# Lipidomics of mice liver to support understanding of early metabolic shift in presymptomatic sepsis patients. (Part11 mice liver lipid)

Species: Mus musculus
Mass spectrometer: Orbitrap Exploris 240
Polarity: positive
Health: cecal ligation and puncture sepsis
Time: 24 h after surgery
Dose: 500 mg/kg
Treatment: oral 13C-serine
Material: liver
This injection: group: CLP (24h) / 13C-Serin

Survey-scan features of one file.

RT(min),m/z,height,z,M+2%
15.28,1452.462,7.2e5,1,100
15.28,1490.319,4.0e5,-,-
15.28,1451.457,3.7e5,-,-
15.30,1156.401,3.4e6,1,105
15.30,887.652,3.8e5,1,26
15.30,890.724,3.3e5,1,-
15.30,1102.792,3.1e5,2,-
15.30,1212.463,3.0e5,1,-
15.31,866.723,7.9e5,1,-
15.31,871.679,4.3e5,1,-
15.31,1116.299,3.5e5,1,37
15.31,1114.298,2.9e5,1,-
15.32,916.740,1.5e6,1,29
15.32,921.695,9.2e5,1,24
15.33,937.668,8.7e5,1,36
15.33,1427.371,6.4e5,1,100
15.33,1426.370,4.3e5,-,-
15.33,972.803,3.7e5,1,28
15.33,712.645,3.1e5,1,-
15.34,1027.783,1.0e6,2,-
15.34,1027.283,5.1e5,-,-
15.37,998.816,2.8e5,1,29
15.40,992.771,2.7e6,1,31
15.40,1013.699,1.7e6,1,34
15.40,997.726,1.5e6,1,31
15.40,1034.818,4.7e5,1,33
15.40,1020.802,4.5e5,1,32
15.40,1048.834,4.4e5,1,28
15.40,1443.006,3.3e5,1,55
15.41,942.755,1.6e6,1,-
15.41,1366.404,1.2e6,1,-
15.41,947.710,9.2e5,1,26
15.41,963.684,8.8e5,1,34
15.41,970.786,2.9e5,-,-
15.42,1128.316,1.9e6,1,104
15.42,1184.379,2.9e5,1,-
15.43,790.692,4.5e5,1,27
15.44,1469.022,1.5e6,1,44
15.44,1473.976,5.3e5,1,49
15.45,1112.375,6.0e5,1,103
15.46,816.708,1.8e6,1,23
15.46,821.663,1.2e6,1,19
15.46,837.638,7.4e5,1,23
15.46,872.770,5.5e5,1,23
15.46,858.755,3.7e5,1,22
15.48,1064.293,5.0e5,-,-
15.50,1064.792,1.1e6,2,-
15.50,844.734,3.9e5,-,-
15.52,1230.420,2.1e6,1,109
15.52,1287.484,2.9e5,1,71
15.53,989.700,1.2e6,1,34
15.53,973.726,1.2e6,1,26
15.53,847.678,9.2e5,1,20
15.53,994.786,7.7e5,1,-
15.53,863.653,6.2e5,1,-
15.53,1024.832,6.0e5,1,28
15.53,999.741,4.9e5,1,-
15.53,1015.714,4.3e5,1,34
15.53,899.788,3.5e5,1,-
15.53,884.769,3.1e5,1,-
15.54,968.770,2.0e6,1,-
15.54,842.723,1.5e6,1,-
15.54,1010.818,3.7e5,1,32
15.57,889.668,3.1e6,1,27
15.57,892.739,1.5e6,1,-
15.57,897.694,7.8e5,1,-
15.57,913.669,5.8e5,1,-
15.57,920.262,5.2e5,-,-
15.58,924.800,1.7e6,1,25
15.58,910.786,1.3e6,1,21
15.58,897.770,8.4e5,1,-
15.59,1440.423,6.6e5,1,-
15.61,923.710,2.4e6,1,-
15.61,939.684,1.7e6,1,-
15.62,919.758,3.2e6,-,-
15.62,896.764,1.9e6,-,-
15.62,960.801,8.3e5,1,-
15.62,1101.301,4.8e5,-,-
15.63,1101.802,1.1e6,2,-
15.64,972.801,4.1e6,1,-
15.64,1203.335,1.5e6,1,72
15.65,899.710,3.3e6,1,21
15.65,936.801,1.3e6,1,25
15.65,1202.334,1.2e6,-,-
15.66,915.684,2.3e6,1,26
15.66,950.817,2.1e6,1,26
15.66,1471.037,4.2e5,1,36
15.67,1186.393,3.1e5,1,-
15.68,968.770,1.6e6,1,-
15.68,973.726,8.9e5,1,-
15.68,989.699,8.5e5,1,-
15.68,1024.831,4.6e5,1,-
15.68,1010.816,3.1e5,1,-
15.69,994.786,1.2e6,1,-
15.69,999.741,6.9e5,1,-
15.69,1015.715,6.6e5,1,-
15.69,1026.846,5.0e5,1,-
15.69,998.814,3.7e5,1,-
15.69,1012.832,3.7e5,1,-
15.71,970.784,2.1e6,1,-
15.71,975.739,1.1e6,1,27
15.71,991.714,9.6e5,1,-
15.71,740.676,3.8e5,1,-
15.73,1305.440,1.9e6,1,74
15.73,1304.439,1.4e6,-,-
15.75,1138.811,6.6e5,2,-
15.75,797.663,3.5e5,1,-
15.76,792.707,6.2e5,1,22
15.76,1138.311,2.8e5,-,-
15.77,947.789,3.0e6,1,-
15.77,951.741,2.0e6,1,-
15.77,967.715,1.6e6,1,-
15.77,1002.848,1.2e6,1,37
15.77,823.678,9.2e5,1,21
15.77,989.836,5.5e5,1,19
15.77,839.655,5.3e5,1,23
15.77,860.770,3.5e5,1,-
15.78,976.832,3.6e6,1,25
15.78,962.817,2.0e6,1,28
15.78,818.723,1.9e6,1,23
15.78,874.781,8.4e5,1,17
15.79,997.804,5.0e5,-,-
15.79,1001.756,3.7e5,1,-
15.79,1017.730,3.5e5,1,38
15.82,849.694,3.2e6,1,21
15.82,865.669,1.7e6,1,29
15.82,901.804,1.4e6,1,10
15.82,886.786,1.1e6,1,30
15.82,1022.816,2.9e5,1,-
15.83,970.786,1.3e6,1,-
15.83,944.770,1.1e6,1,-
15.83,975.741,7.2e5,1,-
15.83,949.726,6.2e5,1,-
15.83,991.718,5.9e5,1,73
15.83,965.701,4.9e5,-,-
15.83,1000.831,4.7e5,1,-
15.84,1028.862,3.4e5,-,-
15.85,972.800,1.4e6,-,-
15.85,1277.354,1.2e6,1,89
15.85,1276.353,8.8e5,-,-
15.85,977.755,5.4e5,1,33
15.86,900.796,2.5e6,-,-
15.86,868.740,5.1e5,1,-
15.87,759.567,3.7e5,-,-
15.87,1175.321,3.0e5,-,-
15.87,1262.414,3.0e5,-,-
15.87,897.680,2.8e5,-,-
15.88,202.078,3.0e6,1,-
15.88,1175.819,7.9e5,2,-
15.88,937.798,5.8e5,-,-
15.88,203.086,5.6e5,-,-
15.88,910.787,5.2e5,1,-
15.88,959.684,5.0e5,1,63
15.88,981.866,5.0e5,-,-
15.88,986.702,3.1e5,1,-
15.89,966.845,6.5e5,1,-
15.89,963.697,2.9e5,-,-
15.90,728.659,2.2e6,1,15
15.90,683.601,1.7e6,1,18
15.90,1378.457,1.0e6,1,-
15.90,1435.522,4.7e5,1,75
15.90,726.643,3.4e5,1,-
15.92,962.817,2.6e6,1,-
15.92,1101.805,3.1e5,2,-
15.93,988.833,3.8e6,1,32
15.93,974.816,3.7e6,1,-
15.93,941.700,3.6e6,1,-
15.93,742.674,2.4e6,1,12
15.94,832.738,3.8e5,1,-
15.95,973.804,1.1e6,-,-
15.97,862.770,8.9e5,2,-
15.97,862.269,5.1e5,-,-
15.98,858.755,7.6e5,1,25
15.98,977.758,4.9e5,1,-
15.98,993.731,4.4e5,1,-
15.98,863.710,4.3e5,1,16
15.99,721.553,1.1e6,1,15
16.00,884.770,1.1e6,1,-
16.00,1212.830,4.1e5,2,-
16.00,905.699,3.4e5,1,29
16.02,889.726,4.8e5,1,22
16.04,949.805,3.7e6,1,-
16.04,953.757,2.8e6,1,26
16.04,969.731,2.0e6,1,32
16.04,1351.373,9.4e5,1,87
16.04,1350.372,6.7e5,-,-
16.05,952.831,2.4e6,1,-
16.05,1004.864,2.0e6,1,33
16.05,990.848,9.3e5,1,41
16.05,979.773,4.9e5,1,35
16.05,1030.878,4.3e5,1,38
16.05,995.745,4.2e5,1,-
16.06,943.715,4.1e6,1,30
16.06,964.833,2.4e6,1,27
16.06,768.708,5.6e5,1,-
16.06,794.723,3.0e5,1,-
16.07,998.816,3.3e5,1,-
16.08,1452.476,5.4e5,1,-
16.09,820.738,1.5e6,1,19
16.09,825.694,7.1e5,1,20
16.09,841.668,3.3e5,1,-
16.10,851.710,3.8e6,1,23
16.10,867.684,2.1e6,1,24
16.10,903.817,1.9e6,1,11
16.10,876.798,8.1e5,1,17
16.10,1249.840,3.2e5,2,-
16.11,900.278,2.0e6,1,35
16.11,888.802,1.7e6,1,21
16.11,899.279,8.6e5,-,-
16.12,752.562,3.1e5,-,-
16.14,848.516,3.3e5,-,-
16.15,203.086,7.3e5,-,-
16.15,912.798,6.2e5,1,-
16.15,801.585,3.7e5,-,-
16.15,432.280,3.1e5,-,-
16.16,983.883,7.3e5,1,-
16.16,961.700,6.8e5,1,57
16.16,935.681,4.4e5,-,-
16.16,700.596,3.3e5,-,-
16.16,710.394,3.2e5,-,-
16.16,973.736,2.8e5,-,-
16.17,968.862,1.0e6,1,37
16.17,782.723,5.8e5,-,-
16.17,988.719,5.6e5,1,-
16.17,759.567,3.7e5,-,-
16.17,965.712,3.1e5,-,-
16.18,939.814,8.0e5,-,-
16.19,896.770,1.4e6,1,-
16.19,990.849,9.9e5,1,-
16.20,980.863,3.4e6,1,30
16.20,927.742,2.9e6,1,-
16.20,953.757,2.7e6,1,-
16.20,978.848,2.5e6,1,-
16.20,1004.864,2.0e6,1,-
16.20,943.716,2.0e6,1,-
16.20,969.731,2.0e6,1,-
16.20,952.831,1.9e6,1,-
16.20,966.847,1.7e6,1,-
16.20,976.831,1.3e6,1,-
16.20,964.832,1.2e6,1,-
16.20,901.727,5.3e5,1,-
16.20,917.699,3.6e5,-,-
16.20,838.786,3.0e5,-,-
16.21,929.756,4.0e6,1,23
16.21,945.729,2.4e6,1,32
16.21,1424.390,5.8e5,1,-
16.21,1286.848,2.9e5,2,-
16.22,979.773,4.7e5,1,-
16.22,1030.879,3.3e5,1,-
16.24,1100.312,2.7e6,-,-
16.24,995.747,4.0e5,1,-
16.25,936.789,1.6e6,2,-
16.25,936.288,8.3e5,-,-
16.26,865.726,4.9e5,1,-
16.27,860.770,7.4e5,1,25
16.28,891.741,7.0e5,1,21
16.29,951.820,1.9e6,-,-
16.29,955.773,1.6e6,1,23
16.29,971.746,1.2e6,1,32
16.29,886.786,1.2e6,1,-
16.29,1006.879,1.1e6,1,27
16.29,992.864,5.6e5,1,31
16.29,907.715,3.9e5,1,33
16.30,912.801,7.2e5,1,-
16.30,1032.895,3.3e5,1,39
16.30,997.761,3.3e5,1,41
16.31,981.789,4.9e5,1,26
16.31,917.757,3.9e5,1,-
16.35,1137.321,1.9e6,2,-
16.35,857.829,1.7e6,1,21
16.35,855.814,2.9e5,-,-
16.35,856.818,2.8e5,-,-
16.36,850.728,2.9e6,1,23
16.36,871.845,2.2e6,1,20
16.36,828.792,7.7e5,-,-
16.36,833.747,4.3e5,-,-
16.37,973.798,1.4e6,2,-
16.37,973.298,6.8e5,-,-
16.37,801.694,4.3e5,1,-
16.37,827.710,3.2e5,1,-
16.37,884.854,3.2e5,-,-
16.39,869.699,1.1e6,1,23
16.39,796.739,9.6e5,1,19
16.39,822.755,6.7e5,1,-
16.40,853.726,2.4e6,1,22
16.40,852.801,5.6e5,1,-
16.40,512.416,3.2e5,-,-
16.41,202.078,2.2e6,1,-
16.41,890.817,1.5e6,1,27
16.41,915.816,6.1e5,-,-
16.41,990.733,4.2e5,1,53
16.42,941.828,6.2e5,-,-
16.42,203.086,4.9e5,-,-
16.42,964.719,4.9e5,1,-
16.42,963.715,3.9e5,-,-
16.44,973.746,5.4e5,1,-
16.44,798.261,2.9e5,-,-
16.45,982.880,2.2e6,1,-
16.45,968.864,1.1e6,1,-
16.45,954.848,1.1e6,1,-
16.46,1174.831,3.1e6,2,-
16.46,931.773,2.5e6,1,21
16.46,947.745,1.5e6,1,25
16.46,1174.331,1.3e6,-,-
16.49,1010.307,5.2e5,2,-
16.51,810.755,5.6e5,1,17
16.52,815.710,3.4e5,1,-
16.53,952.832,6.9e5,1,-
16.53,957.788,3.9e5,1,33
16.53,862.786,2.9e5,1,38
16.55,978.848,3.2e5,1,-
16.56,1211.841,2.2e6,2,-
16.56,1211.340,8.6e5,-,-
16.56,888.802,7.1e5,1,-
16.56,893.757,4.4e5,1,19
16.57,914.817,5.7e5,1,-
16.57,919.773,3.7e5,1,24
16.60,1047.316,3.7e5,2,-
16.66,1248.349,6.1e5,2,-
16.67,897.731,2.0e6,1,33
16.67,850.786,1.9e6,1,27
16.67,906.846,1.2e6,1,20
16.67,855.741,1.0e6,1,19
16.67,892.832,3.9e5,1,-
16.67,845.700,2.9e5,1,-
16.68,923.746,2.6e6,1,29
16.68,930.846,2.2e6,1,-
16.68,944.864,2.0e6,1,31
16.68,918.848,1.6e6,1,27
16.68,824.770,1.3e6,1,17
16.68,880.832,7.8e5,1,20
16.68,829.725,7.4e5,1,16
16.68,871.715,4.9e5,1,27
16.68,866.818,3.3e5,1,-
16.69,928.833,3.3e6,1,-
16.69,933.788,1.6e6,1,23
16.69,984.895,1.5e6,1,35
16.69,970.880,6.2e5,1,-
16.69,956.863,5.3e5,1,-
16.70,949.762,9.0e5,1,31
16.75,1285.359,4.2e5,2,-
16.79,838.786,3.0e5,-,-
16.82,1322.369,3.4e5,2,-
16.84,894.849,2.8e5,1,24
16.85,696.608,3.3e5,1,-
16.86,1338.277,1.8e6,1,47
16.86,369.352,1.2e6,1,-
16.86,1333.323,1.0e6,1,42
16.86,680.634,4.8e5,1,16
16.86,675.678,4.6e5,1,-
16.86,1354.252,3.7e5,1,61
16.94,930.849,6.8e5,1,43
16.94,935.804,3.9e5,1,26
16.94,986.911,3.4e5,1,28
16.95,904.833,8.4e5,1,33
16.95,909.788,4.8e5,1,30
16.95,960.895,4.7e5,1,28
16.95,908.864,3.9e5,1,-
16.95,878.817,3.7e5,1,-
16.95,925.762,2.8e5,1,29
16.96,852.801,5.8e5,1,20
16.96,857.757,4.0e5,1,22
17.20,880.833,4.8e5,1,18
19.10,371.241,6.9e5,-,-
19.75,228.105,9.0e5,-,-
20.76,721.579,4.1e5,-,-
20.97,360.363,1.9e6,1,4
20.97,216.923,4.8e5,-,-
20.98,388.394,3.5e6,1,4
20.98,304.300,3.7e5,1,-
20.98,420.885,2.9e5,-,-
20.99,758.569,4.6e5,-,-
21.00,295.957,4.2e5,-,-
21.01,226.951,1.9e6,1,-
21.01,430.914,1.0e6,1,-
21.01,498.901,6.6e5,1,-
21.01,362.926,6.4e5,1,-
21.01,272.944,5.0e5,1,13
21.03,566.889,6.3e5,-,-
21.03,634.876,5.1e5,1,-
21.03,702.864,4.7e5,1,-
21.03,242.925,3.7e5,-,-
21.03,408.919,3.6e5,1,17
21.03,770.851,3.3e5,1,-
21.03,395.411,2.9e5,1,-
21.04,424.897,3.4e5,-,-
21.05,288.922,7.5e5,-,-
21.05,492.884,3.0e5,-,-
21.17,513.843,3.3e5,-,-
21.26,786.600,2.7e6,1,17
21.26,782.570,1.3e6,1,-
21.26,784.584,1.2e6,1,-
21.26,810.600,1.0e6,1,-
21.26,806.569,9.8e5,1,-
21.26,834.600,4.8e5,1,-
21.26,768.554,4.6e5,1,-
21.66,758.570,2.9e5,1,-
